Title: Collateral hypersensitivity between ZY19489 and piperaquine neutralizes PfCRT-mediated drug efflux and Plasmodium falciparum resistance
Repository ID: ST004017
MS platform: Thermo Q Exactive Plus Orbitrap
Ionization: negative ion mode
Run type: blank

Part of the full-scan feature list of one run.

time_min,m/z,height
13.47,191.093,5.3e5
13.55,145.051,7.1e5
13.56,155.071,8.4e5
13.56,159.103,8.4e5
13.60,141.017,1.7e6
13.64,141.017,1.8e6
13.66,159.103,8.8e5
13.74,174.957,6.7e5
13.76,129.019,1.1e6
13.79,174.957,7.7e5
13.84,191.093,6.5e6
13.84,143.071,9.7e5
13.86,174.957,1.1e6
13.88,218.140,9.2e5
13.90,161.082,6.5e5
13.91,173.082,9.4e5
13.91,159.103,8.9e5
13.92,145.051,7.7e5
13.94,174.957,1.7e6
14.00,155.071,1.7e6
14.01,174.957,3.4e6
14.04,218.140,8.6e5
14.04,156.946,7.7e5
14.07,174.957,3.0e7
14.08,200.953,8.0e5
14.08,196.939,6.5e5
14.08,372.903,6.0e5
14.09,156.946,9.1e6
14.11,200.953,1.7e6
14.11,176.960,1.1e6
14.11,138.971,8.5e5
14.13,274.882,5.8e5
14.14,174.956,1.1e8
14.14,350.921,5.2e7
14.14,156.946,1.3e7
14.14,200.953,1.6e6
14.14,534.870,7.2e5
14.14,357.910,5.7e5
14.15,175.960,1.2e6
14.15,790.831,6.0e5
14.16,526.884,2.3e7
14.16,702.849,5.8e6
14.16,358.906,2.0e6
14.16,550.843,1.1e6
14.16,878.813,8.0e5
14.16,614.867,5.2e5
14.17,374.879,2.2e6
14.17,143.071,1.1e6
14.17,726.807,6.8e5
14.18,403.832,7.5e5
14.18,218.140,7.0e5
14.19,156.946,1.1e7
14.23,214.181,1.2e6
14.23,191.092,9.3e5
14.25,156.946,5.2e6
14.26,191.092,9.1e5
14.27,201.077,1.1e6
14.27,218.140,8.7e5
14.29,159.103,8.0e5
14.30,214.181,1.4e6
14.30,157.087,1.2e6
14.30,196.939,6.5e5
14.31,201.077,1.9e6
14.31,173.082,8.6e5
14.32,272.924,1.4e6
14.32,194.927,7.2e5
14.34,155.071,2.6e6
14.35,194.927,2.5e6
14.37,155.071,5.3e6
14.37,173.082,1.4e6
14.38,115.040,1.3e6
14.39,272.924,3.4e6
14.39,194.927,3.3e6
14.39,448.888,6.7e5
14.42,155.071,1.2e7
14.42,111.082,2.1e6
14.44,191.092,8.8e5
14.45,218.140,8.8e5
14.47,155.071,1.3e7
14.47,156.075,1.2e6
14.47,191.092,9.8e5
14.48,111.082,2.8e6
14.49,131.071,7.7e5
14.49,165.019,5.3e5
14.53,155.071,1.1e7
14.56,175.097,1.4e6
14.57,173.082,2.2e6
14.57,171.066,6.6e5
14.61,175.097,4.9e6
14.61,191.092,5.7e5
14.64,174.957,1.5e7
14.64,175.097,4.8e6
14.64,145.087,2.7e6
14.68,143.035,1.4e6
14.69,286.239,5.4e5
14.72,155.071,6.9e6
14.76,143.035,1.9e7
14.76,155.071,6.6e6
14.76,144.038,1.3e6
14.79,173.082,1.2e6
14.83,268.119,1.3e6
14.83,159.103,8.3e5
14.84,155.071,5.9e6
14.86,156.946,1.1e6
14.87,268.119,1.7e6
14.88,211.098,6.9e5
14.92,232.155,7.0e5
14.94,198.077,9.9e5
14.97,198.077,1.1e6
14.98,156.946,1.1e6
14.99,173.082,9.7e5
15.00,357.156,6.4e6
15.00,297.134,3.5e6
15.00,343.140,7.8e5
15.02,172.098,5.8e5
15.05,217.072,5.6e5
15.06,159.103,9.7e5
15.13,159.103,2.0e6
15.13,121.030,5.8e5
15.14,174.957,8.4e6
15.14,141.017,1.3e6
15.14,156.946,9.6e5
15.16,357.156,9.5e6
15.16,297.134,4.8e6
15.17,343.140,1.1e6
15.20,286.239,5.6e5
15.21,203.110,1.5e6
15.22,157.087,1.1e7
15.23,159.102,3.4e7
15.23,273.113,7.1e5
15.23,265.127,6.2e5
15.24,327.199,8.4e5
15.24,319.213,5.9e5
15.25,157.087,1.2e7
15.26,155.072,7.8e6
15.27,388.271,6.6e5
15.29,155.072,8.3e6
15.29,274.166,6.0e5
15.30,158.090,1.3e6
15.31,156.103,1.3e6
15.31,165.019,1.2e6
15.33,288.182,4.6e6
15.34,297.134,4.0e6
15.37,187.098,1.3e6
15.38,145.087,5.8e6
15.38,231.087,9.2e5
15.38,455.229,6.1e5
15.39,357.156,5.0e7
15.39,297.134,1.8e7
15.39,174.957,8.8e6
15.39,333.111,2.1e6
15.39,156.946,1.1e6
15.39,457.245,9.4e5
15.39,385.187,8.6e5
15.40,343.140,5.8e6
15.40,144.067,1.0e6
15.43,174.957,8.9e6
15.43,225.113,1.3e6
15.43,443.229,1.0e6
15.43,141.056,9.9e5
15.44,145.087,1.1e7
15.44,442.209,1.1e6
15.46,144.067,3.5e6
15.46,218.140,1.5e6
15.47,225.113,2.2e6
15.50,145.087,6.8e6
15.50,233.103,5.6e5
15.61,343.140,1.9e6
15.62,297.134,1.8e7
15.62,357.156,1.2e7
15.62,333.111,1.0e6
15.64,603.262,6.1e5
15.84,505.989,1.0e6
16.04,286.239,1.0e6
16.14,301.250,9.5e5
16.25,297.135,4.6e6
16.26,357.156,3.9e6
16.26,343.140,6.6e5
16.67,319.213,7.7e5
16.74,286.239,1.0e6
16.77,406.281,9.9e5
16.96,357.313,5.5e5
17.12,318.154,7.1e5
17.17,301.258,6.8e5
17.31,300.254,7.9e6
17.33,286.239,1.6e6
17.34,406.279,1.6e6
17.34,405.283,7.3e5
17.37,300.254,1.0e7
17.46,288.182,5.9e6
17.46,274.166,7.0e5
17.48,310.239,6.7e5
17.51,270.244,3.3e6
17.53,284.223,7.4e5
17.56,284.187,7.9e5
17.60,272.187,1.8e6
17.71,399.323,1.3e6
17.80,353.282,1.1e6
17.85,274.203,9.8e5
17.87,270.244,3.2e6
17.93,275.026,6.6e6
17.93,530.174,5.7e5
17.94,254.140,1.0e7
17.95,469.292,3.1e6
17.95,284.187,8.4e5
17.97,453.298,2.4e7
17.97,332.170,6.9e6
17.97,300.255,4.9e6
17.97,331.173,3.4e6
17.97,475.279,1.9e6
17.97,308.148,8.7e5
17.97,360.162,8.5e5
17.97,525.355,7.8e5
17.97,436.319,7.8e5
17.97,455.313,7.6e5
17.97,359.165,5.8e5
17.99,457.329,6.4e5
18.03,264.197,2.3e6
18.06,499.303,7.8e5
18.06,353.282,6.9e5
18.09,340.213,2.1e6
18.09,272.151,1.1e6
18.09,308.128,5.3e5
18.11,385.308,6.8e5
18.15,253.156,7.0e5
18.16,282.208,2.4e6
18.16,342.229,8.3e5
18.20,292.177,8.5e5
18.23,284.259,9.8e6
18.23,270.135,4.7e6
18.23,406.279,1.2e6
18.23,355.177,1.1e6
18.23,405.283,5.9e5
18.24,300.254,1.0e7
18.24,359.292,9.4e5
18.25,266.176,1.8e6
18.27,390.284,2.4e6
18.27,389.288,1.1e6
18.27,366.263,5.3e5
18.27,284.259,4.5e7
18.27,346.277,3.4e6
18.27,345.281,8.2e5
18.28,569.526,9.1e5
18.30,298.202,3.9e6
18.31,513.427,7.5e5
18.32,348.165,1.1e6
18.32,466.293,9.0e5
18.34,288.181,2.9e6
18.37,340.213,2.4e6
18.40,253.192,1.1e6
18.43,298.943,6.3e5
18.43,468.308,6.1e5
18.44,450.298,6.8e5
18.44,525.355,6.1e5
18.45,284.260,1.7e7
18.45,455.313,6.7e5
18.45,308.148,6.3e5
18.46,453.298,1.2e7
18.46,332.170,4.5e6
18.46,331.173,2.2e6
18.46,475.279,1.4e6
18.46,443.313,9.1e5
18.46,360.162,6.4e5
18.47,338.270,5.2e5
18.50,467.313,8.8e5
18.50,469.329,8.6e5
18.51,258.171,2.8e6
18.51,272.151,1.2e6
18.51,274.166,6.6e5
18.52,258.135,1.5e6
18.53,302.197,1.5e6
18.53,346.186,1.2e6
18.53,345.189,6.1e5
18.55,274.203,1.7e6
18.56,296.187,9.1e6
18.59,353.282,6.1e5
18.60,270.171,8.6e5
18.62,437.303,9.5e5
18.64,282.172,1.2e6
18.64,282.949,8.1e5
18.67,311.198,2.5e6
18.71,298.202,2.3e7
18.71,264.197,3.8e6
18.71,300.218,1.1e6
18.71,266.140,6.6e5
18.71,268.192,1.7e6
18.71,597.413,8.9e5
18.71,404.227,8.5e5
18.71,542.381,5.8e5
18.72,307.155,2.1e6
18.73,286.166,8.1e5
18.75,367.297,5.8e5
18.77,268.156,1.7e6
18.78,258.171,1.3e6
18.79,356.208,7.4e5
18.80,343.260,7.4e5
18.82,282.208,2.4e6
18.82,256.156,1.2e6
18.85,280.192,9.0e6
18.85,362.198,6.2e5
18.90,295.203,1.2e6
18.92,342.302,9.5e5
18.92,413.303,6.6e5
18.95,306.192,3.5e6
18.96,346.185,1.3e6
18.96,312.218,8.0e5
18.96,345.189,6.3e5
18.98,296.187,8.4e6
18.98,316.213,2.9e6
18.98,266.213,1.4e6
18.98,253.145,8.3e5
18.99,298.275,1.1e6
18.99,402.212,9.7e5
19.01,278.176,1.1e6
19.01,338.198,9.5e5
19.02,385.308,6.2e5
19.03,399.323,8.3e6
19.03,339.302,2.3e6
19.03,481.401,9.6e5
19.03,328.286,8.8e5
19.03,375.279,6.7e5
19.03,312.182,6.2e5
19.04,359.256,6.7e5
19.05,451.355,8.3e5
19.05,453.370,7.1e5
19.08,342.229,6.4e6
19.08,318.184,6.8e5
19.09,282.208,4.9e6
19.09,328.213,1.2e6
19.10,343.260,1.2e6
19.12,326.198,1.0e6
19.12,348.218,5.5e5
19.13,366.302,9.2e5
19.14,342.302,8.0e5
19.17,315.229,1.2e6
19.17,367.297,7.1e5
19.17,445.187,5.9e5
19.18,348.201,1.1e6
19.18,485.360,6.9e5
19.18,338.271,5.5e5
19.18,347.205,5.2e5
19.20,281.224,2.8e6
19.20,384.240,1.1e6
19.21,310.203,1.0e7
19.21,314.198,8.6e5
19.21,334.250,6.7e5
19.21,368.317,6.3e5
19.22,385.271,3.3e6
19.24,328.286,8.9e5
19.25,294.171,6.6e5
19.27,312.291,5.7e6
19.27,381.276,1.1e6
19.27,374.309,6.9e5
19.30,309.255,5.8e5
19.32,339.229,6.8e5
19.33,354.229,5.3e6
19.33,280.192,5.1e6
19.33,326.234,3.2e6
19.33,340.213,2.0e6
19.33,300.218,1.1e6
19.34,383.256,1.5e6
19.34,254.176,7.8e5
19.34,412.271,7.0e5
19.35,282.208,4.9e6
19.35,396.323,2.6e6
19.35,344.244,1.0e6
19.36,316.213,1.6e6
19.36,402.007,1.4e6
19.36,284.223,8.4e5
19.37,416.022,1.6e7
19.37,266.176,9.2e5
19.38,407.255,9.5e5
19.38,284.187,9.2e5
19.38,357.240,5.5e5
19.39,296.187,8.2e6
19.39,256.192,2.1e6
19.39,295.203,1.8e6
19.39,293.176,1.5e6
19.39,402.211,6.3e5
19.39,355.224,6.2e5
19.39,286.202,5.4e5
19.40,399.323,8.5e6
19.40,375.279,8.7e5
19.40,366.229,5.9e5
19.44,369.240,5.0e6
19.44,309.219,9.8e5
19.44,278.176,9.2e5
19.46,312.291,8.3e6
19.46,353.245,5.1e6
19.46,374.309,9.4e5
19.47,348.266,5.8e6
19.47,343.260,1.7e6
19.47,266.213,1.5e6
19.47,384.243,8.0e5
19.47,373.271,7.3e5
19.49,276.161,1.7e6
19.49,342.302,9.1e5
19.49,397.307,8.7e5
19.49,297.218,8.5e5
19.50,318.184,1.1e6
